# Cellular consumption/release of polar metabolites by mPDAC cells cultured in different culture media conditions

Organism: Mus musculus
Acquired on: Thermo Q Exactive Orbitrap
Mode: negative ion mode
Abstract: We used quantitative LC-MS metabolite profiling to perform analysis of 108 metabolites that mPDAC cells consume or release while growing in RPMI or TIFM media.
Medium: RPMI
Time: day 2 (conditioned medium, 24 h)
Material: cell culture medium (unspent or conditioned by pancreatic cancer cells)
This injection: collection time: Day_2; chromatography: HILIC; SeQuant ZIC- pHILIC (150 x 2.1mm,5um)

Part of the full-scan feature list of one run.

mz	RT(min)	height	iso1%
485.228	8.15	4.8e5	-
202.085	8.15	4.4e5	-
259.057	8.15	4.1e5	-
199.085	8.15	3.7e5	-
156.079	8.17	1.3e8	0
94.981	8.17	1.1e7	-
155.076	8.17	3.5e6	-
313.166	8.17	1.4e6	-
194.053	8.17	1.0e6	-
337.154	8.17	9.6e5	11
486.223	8.17	9.1e5	-
95.981	8.17	5.1e5	-
180.068	8.19	3.1e6	11
138.068	8.19	3.6e5	-
181.079	8.19	2.8e5	-
96.970	8.21	5.0e5	-
96.978	8.21	3.5e5	-
156.070	8.23	5.4e5	-
342.122	8.23	3.9e5	-
270.092	8.25	5.0e5	-
216.046	8.25	3.0e5	-
84.010	8.29	2.4e6	-
116.929	8.29	6.2e5	-
227.080	8.31	2.5e5	-
104.000	8.33	1.7e6	2
156.087	8.33	3.2e5	-
338.032	8.35	1.1e6	11
337.036	8.35	2.8e5	-
170.998	8.37	4.1e5	-
84.010	8.39	2.3e6	-
84.010	8.45	2.4e6	-
194.907	8.45	1.3e6	-
174.956	8.51	3.4e5	-
94.981	8.53	1.1e7	-
135.031	8.57	1.1e6	6
154.949	8.57	3.9e5	-
76.971	8.59	2.9e5	-
182.086	8.61	5.4e6	-
84.010	8.67	2.5e6	-
135.031	8.67	1.8e6	-
139.044	8.67	3.5e5	-
169.057	8.69	4.2e5	-
290.090	8.71	2.1e6	11
297.088	8.71	5.4e5	-
464.057	8.71	3.4e5	21
235.955	8.73	4.8e5	-
172.959	8.75	5.6e6	-
173.959	8.75	5.2e5	16
232.926	8.77	8.3e5	-
80.917	8.77	4.7e5	-
100.986	8.77	4.4e5	-
310.904	8.79	3.1e5	-
78.919	8.83	8.1e5	-
94.981	8.85	1.1e7	0
96.970	8.87	4.9e6	-
80.917	8.87	1.1e6	-
140.920	8.87	6.5e5	-
142.918	8.87	6.0e5	-
330.864	8.87	5.9e5	17
100.986	8.87	4.1e5	-
255.883	8.87	3.2e5	15
254.884	8.89	3.7e6	-
78.919	8.89	9.5e5	-
252.886	8.91	3.5e6	-
253.885	8.91	3.2e5	-
98.968	8.94	9.2e6	-
104.000	8.98	1.3e6	-
96.977	8.98	2.8e5	-
268.903	9.00	3.8e5	-
98.968	9.02	3.6e7	-
96.967	9.02	6.5e5	-
192.056	9.02	6.3e5	-
364.892	9.02	3.5e5	-
208.936	9.04	2.8e7	-
210.933	9.04	1.2e7	-
286.914	9.04	3.6e6	-
209.936	9.04	2.8e6	10
130.958	9.04	1.9e6	-
288.911	9.04	1.6e6	-
132.955	9.04	7.7e5	-
212.930	9.04	5.6e5	-
287.914	9.04	5.2e5	-
136.893	9.04	4.2e5	-
260.053	9.04	2.9e5	-
194.053	9.04	2.5e5	-
311.914	9.06	3.1e5	-
336.901	9.06	2.8e5	-
312.911	9.08	1.4e6	25
280.106	9.08	2.6e5	11
92.929	9.10	9.1e5	-
329.925	9.10	4.6e5	-
128.893	9.10	3.7e5	-
96.970	9.12	1.5e8	0
330.921	9.12	1.9e6	24
94.926	9.12	5.0e5	-
252.943	9.12	4.0e5	-
130.890	9.12	3.8e5	15
132.869	9.12	3.6e5	-
128.036	9.14	2.2e6	6
97.974	9.14	1.4e6	4
72.944	9.14	4.9e5	-
198.956	9.14	3.0e5	-
96.970	9.15	1.6e8	0
84.010	9.15	2.7e6	3
133.053	9.15	6.1e5	-
117.020	9.15	3.5e5	-
70.947	9.15	2.9e5	-
100.972	9.17	3.7e5	-
96.968	9.19	1.2e6	-
96.965	9.19	2.7e5	-
134.896	9.21	1.3e6	-
150.032	9.21	3.3e5	-
223.052	9.23	1.5e6	-
319.009	9.23	1.4e6	19
283.032	9.23	7.7e5	-
96.975	9.23	5.4e5	-
210.101	9.23	3.4e5	-
318.013	9.23	3.2e5	-
96.961	9.23	3.0e5	-
215.034	9.25	8.5e7	6
221.055	9.25	4.9e6	-
197.809	9.25	7.0e5	-
96.968	9.25	4.9e5	-
395.099	9.25	3.1e5	-
94.981	9.27	1.3e7	-
195.812	9.27	5.0e5	-
199.807	9.27	3.3e5	-
84.010	9.29	2.7e6	-
293.012	9.29	4.2e5	-
215.026	9.31	5.2e5	-
76.971	9.31	3.0e5	-
122.065	9.33	4.1e5	-
118.052	9.35	4.7e6	4
89.025	9.35	2.8e6	-
71.014	9.37	5.9e5	-
298.117	9.41	3.6e5	-
154.063	9.43	4.9e6	5
160.084	9.43	1.1e6	-
95.981	9.43	5.9e5	-
94.981	9.45	1.4e7	-
96.978	9.45	4.1e5	-
84.010	9.47	2.7e6	-
334.128	9.47	5.1e5	12
94.981	9.49	1.4e7	-
299.159	9.49	3.2e5	-
130.052	9.57	4.5e6	4
88.041	9.57	9.1e5	-
94.981	9.59	1.5e7	-
91.051	9.59	7.4e5	-
307.117	9.59	4.1e5	-
310.117	9.61	8.7e5	14
89.025	9.63	6.0e6	-
359.122	9.67	2.2e6	13
365.142	9.67	2.7e5	-
141.018	9.69	2.8e5	-
179.057	9.71	1.3e7	6
89.025	9.71	6.6e6	2
101.025	9.71	3.7e6	-
71.014	9.71	1.9e6	3
131.036	9.71	8.6e5	-
145.063	9.73	9.0e6	-
113.025	9.73	4.2e6	5
161.047	9.73	3.9e6	6
119.036	9.73	3.4e6	-
143.036	9.73	1.9e6	7
547.172	9.73	6.8e5	19
205.054	9.73	3.9e5	-
87.009	9.73	3.1e5	-
118.042	9.73	2.7e5	-
185.078	9.74	7.9e5	-
242.054	9.74	7.5e5	8
149.047	9.74	6.9e5	7
92.035	9.74	4.3e5	-
85.030	9.74	3.7e5	-
361.010	9.74	2.8e5	-
367.108	9.76	3.8e6	14
84.010	9.76	3.0e6	-
167.067	9.76	7.7e5	-
373.128	9.76	3.7e5	-
145.063	9.78	3.3e7	-
366.112	9.78	1.0e6	-
325.128	9.80	5.6e6	11
330.145	9.80	9.5e5	-
331.148	9.80	3.9e5	7
313.115	9.80	3.5e5	15
145.063	9.84	3.8e7	5
129.008	9.84	8.2e5	-
76.971	9.84	3.9e5	-
291.133	9.84	2.5e5	-
150.080	9.86	7.1e6	-
127.052	9.86	8.1e5	6
295.064	9.86	2.9e5	-
94.981	9.88	1.6e7	-
307.077	9.88	1.7e6	7
165.021	9.88	1.6e6	8
104.000	9.88	1.2e6	-
127.012	9.94	2.7e7	0
84.010	9.94	3.1e6	-
273.082	9.94	5.2e5	7
124.008	9.94	3.5e5	-
